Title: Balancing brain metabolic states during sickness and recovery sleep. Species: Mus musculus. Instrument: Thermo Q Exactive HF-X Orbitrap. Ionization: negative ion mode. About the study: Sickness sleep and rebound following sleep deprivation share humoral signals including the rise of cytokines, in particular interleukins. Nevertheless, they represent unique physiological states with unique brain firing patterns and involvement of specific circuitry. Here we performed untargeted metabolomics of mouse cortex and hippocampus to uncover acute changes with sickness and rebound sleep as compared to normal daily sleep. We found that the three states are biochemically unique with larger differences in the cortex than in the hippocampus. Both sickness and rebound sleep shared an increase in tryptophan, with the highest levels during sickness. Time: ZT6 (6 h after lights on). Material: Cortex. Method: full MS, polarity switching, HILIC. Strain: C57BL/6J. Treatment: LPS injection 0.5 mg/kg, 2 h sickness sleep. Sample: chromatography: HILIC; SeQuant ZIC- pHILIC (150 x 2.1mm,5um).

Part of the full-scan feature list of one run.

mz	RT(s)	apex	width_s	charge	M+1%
116.071	421	1.1e6	5	-	-
130.957	421	9.7e5	14	-	-
99.008	421	6.4e5	67	-	-
178.054	421	6.2e5	23	-	-
72.943	421	5.7e5	11	-	-
185.022	421	2.9e5	8	-	-
317.098	422	2.1e6	8	1	14
174.040	422	1.7e6	73	-	-
226.012	422	1.1e6	21	1	11
252.065	422	1.1e6	10	1	7
189.004	422	7.0e5	26	-	-
269.054	422	5.5e5	7	-	-
112.988	422	5.4e5	26	-	-
139.016	422	3.5e5	8	-	-
91.022	423	4.5e6	8	-	-
145.014	423	9.3e5	64	-	-
116.071	425	4.0e6	5	-	-
73.029	425	2.1e6	10	-	-
112.051	425	9.8e5	42	-	-
122.085	426	4.7e6	6	-	-
166.993	426	9.9e5	20	-	-
76.970	427	9.7e5	9	-	-
192.087	427	4.4e5	11	-	-
117.075	428	2.8e5	9	-	-
333.095	430	3.7e5	8	-	-
143.107	431	3.3e6	40	-	-
89.024	432	1.7e6	10	-	-
76.970	432	9.2e5	11	-	-
156.946	432	4.4e5	50	-	-
123.902	432	4.0e5	59	-	-
101.060	434	4.2e6	18	-	-
73.029	434	2.5e6	10	-	-
129.092	434	2.5e6	86	-	-
174.956	434	1.8e6	7	-	-
172.957	434	1.5e6	12	-	-
111.008	434	1.2e6	28	-	-
166.993	434	1.0e6	7	-	-
152.995	434	7.9e5	9	-	-
336.898	434	4.7e5	59	1	22
287.051	435	1.4e6	8	1	11
165.040	435	1.4e6	85	-	-
151.061	436	1.7e6	12	-	-
120.069	436	9.3e5	5	-	-
111.020	436	8.4e5	10	-	-
156.946	436	4.5e5	5	-	-
89.024	437	1.6e6	5	-	-
147.029	438	2.6e6	16	-	-
107.036	440	3.0e5	5	-	-
114.056	442	3.7e6	10	1	5
120.069	442	3.5e6	10	-	-
73.029	442	2.5e6	11	-	-
139.984	442	2.0e6	10	-	-
89.024	442	1.7e6	54	-	-
209.030	442	9.9e5	36	-	-
174.956	443	2.0e6	11	-	-
166.993	443	1.1e6	51	-	-
173.009	443	7.6e5	10	-	-
121.029	444	4.3e6	9	-	-
165.040	444	2.5e6	6	-	-
96.977	444	7.0e5	49	-	-
161.056	444	3.9e5	10	-	-
165.019	445	2.2e6	11	1	8
172.957	445	1.1e6	7	-	-
112.051	445	1.0e6	23	-	-
211.001	446	2.8e6	9	1	6
209.030	446	9.3e5	5	-	-
94.990	446	6.9e5	11	-	-
168.077	446	4.0e5	9	-	-
156.946	447	5.7e5	10	-	-
138.019	448	3.7e6	5	-	-
147.030	448	3.3e6	5	-	-
174.956	448	2.0e6	5	-	-
111.008	448	1.3e6	9	-	-
95.980	448	1.1e6	42	-	-
116.928	448	5.1e5	26	-	-
172.957	449	1.3e6	8	-	-
94.990	449	5.8e5	10	-	-
73.029	451	2.6e6	12	-	-
147.030	453	3.7e6	7	-	-
167.021	453	3.4e6	9	1	5
197.022	453	1.4e6	9	1	5
185.012	454	1.1e6	9	-	-
143.107	455	3.2e6	8	-	-
245.042	456	4.2e6	3	-	-
282.084	456	3.2e6	9	1	12
78.959	456	5.3e5	3	-	-
121.029	457	4.1e6	15	-	-
173.009	457	8.3e5	11	-	-
179.056	457	4.0e5	99	-	-
138.019	460	3.9e6	12	-	-
180.066	460	3.7e6	5	-	-
101.024	460	1.4e6	33	-	-
209.030	460	1.4e6	16	-	-
142.998	460	7.4e5	24	-	-
78.959	460	5.8e5	16	-	-
228.993	460	5.4e5	10	-	-
222.098	461	2.0e6	11	-	-
76.970	462	9.4e5	19	-	-
160.097	462	3.6e5	10	-	-
131.046	462	3.4e5	11	-	-
147.030	463	4.8e6	8	-	-
219.175	463	3.7e6	69	-	-
73.029	463	2.4e6	6	-	-
111.008	463	1.6e6	15	-	-
226.996	463	1.6e6	10	-	-
85.029	463	1.0e6	50	-	-
156.946	463	6.8e5	16	-	-
351.198	463	6.0e5	8	-	-
189.090	463	5.8e5	9	-	-
341.171	463	4.3e5	8	1	15
343.178	463	3.9e5	8	-	-
437.069	463	3.3e5	10	-	-
107.036	463	3.1e5	6	-	-
159.077	464	1.6e6	9	1	7
401.181	464	9.1e5	11	1	6
191.067	464	6.6e5	9	-	-
391.154	464	5.5e5	11	1	21
134.047	464	4.5e5	14	-	-
212.075	464	3.0e5	12	-	-
142.998	465	9.7e5	8	1	7
254.015	465	5.4e5	23	-	-
393.160	465	5.3e5	11	1	16
87.009	466	2.9e6	29	-	-
195.050	466	6.6e5	5	-	-
121.029	469	3.9e6	9	-	-
112.051	469	1.1e6	26	-	-
94.990	470	4.8e5	9	-	-
101.060	471	4.1e6	41	-	-
96.969	472	2.3e6	6	-	-
195.051	472	1.9e6	11	1	6
157.036	473	1.2e6	11	1	4
96.969	475	2.2e6	21	-	-
116.928	475	7.2e5	29	-	-
194.905	475	4.3e5	11	-	-
145.014	477	7.2e5	9	-	-
234.923	477	5.4e5	44	-	-
87.009	478	4.2e6	15	-	-
138.019	478	3.7e6	26	-	-
173.009	478	1.0e6	12	-	-
401.056	478	8.5e5	29	1	15
142.998	478	8.2e5	17	-	-
181.071	479	3.1e6	9	1	6
173.093	479	1.1e6	9	1	9
71.014	479	5.9e5	104	-	-
134.047	479	4.7e5	17	-	-
156.946	480	8.3e5	17	-	-
94.990	480	5.1e5	34	-	-
91.022	481	4.8e6	15	-	-
121.029	481	4.0e6	9	-	-
175.024	481	2.5e6	9	-	-
93.034	482	4.2e6	28	-	-
348.086	483	3.4e5	11	1	15
500.125	484	6.1e5	10	1	20
170.045	484	3.2e5	11	-	-
617.204	486	4.9e5	8	1	27
519.185	486	3.3e5	12	1	27
320.091	486	3.0e5	9	-	-
518.135	486	2.8e5	9	-	-
290.087	487	9.5e5	10	1	14
165.040	488	3.0e6	35	1	4
226.996	488	1.2e6	6	-	-
383.046	488	1.2e6	37	-	-
173.009	488	9.4e5	8	-	-
228.993	488	4.3e5	6	-	-
142.998	490	6.8e5	9	-	-
121.029	491	3.8e6	12	-	-
73.029	491	2.3e6	8	-	-
85.029	491	1.1e6	29	-	-
173.009	491	9.3e5	5	-	-
190.035	491	8.1e5	47	1	8
145.014	491	7.2e5	28	-	-
87.045	492	3.2e6	29	-	-
111.008	492	2.3e6	34	1	7
209.030	492	2.1e6	44	1	7
99.008	492	9.0e5	42	-	-
112.988	492	8.3e5	31	-	-
192.023	492	6.7e5	111	-	-
71.014	492	5.4e5	6	-	-
106.041	492	4.1e5	10	-	-
83.014	492	4.1e5	56	-	-
177.028	493	1.3e6	5	-	-
383.113	493	4.2e5	8	1	18
143.107	496	3.3e6	24	-	-
87.045	496	3.1e6	3	-	-
73.029	496	2.3e6	7	-	-
101.024	496	1.0e6	50	-	-
99.008	496	8.7e5	15	-	-
102.019	496	3.3e5	30	-	-
385.061	497	4.2e6	16	1	16
365.035	497	9.8e5	12	1	13
356.975	497	5.9e5	11	-	-
172.900	497	5.6e5	96	-	-
138.019	498	3.3e6	10	-	-
175.042	498	2.1e6	4	1	7
112.988	498	7.5e5	12	-	-
386.112	498	7.3e5	11	1	19
173.009	498	6.6e5	16	-	-
174.899	498	6.2e5	17	-	-
288.119	498	3.2e5	9	-	-
372.030	499	5.3e5	8	-	-
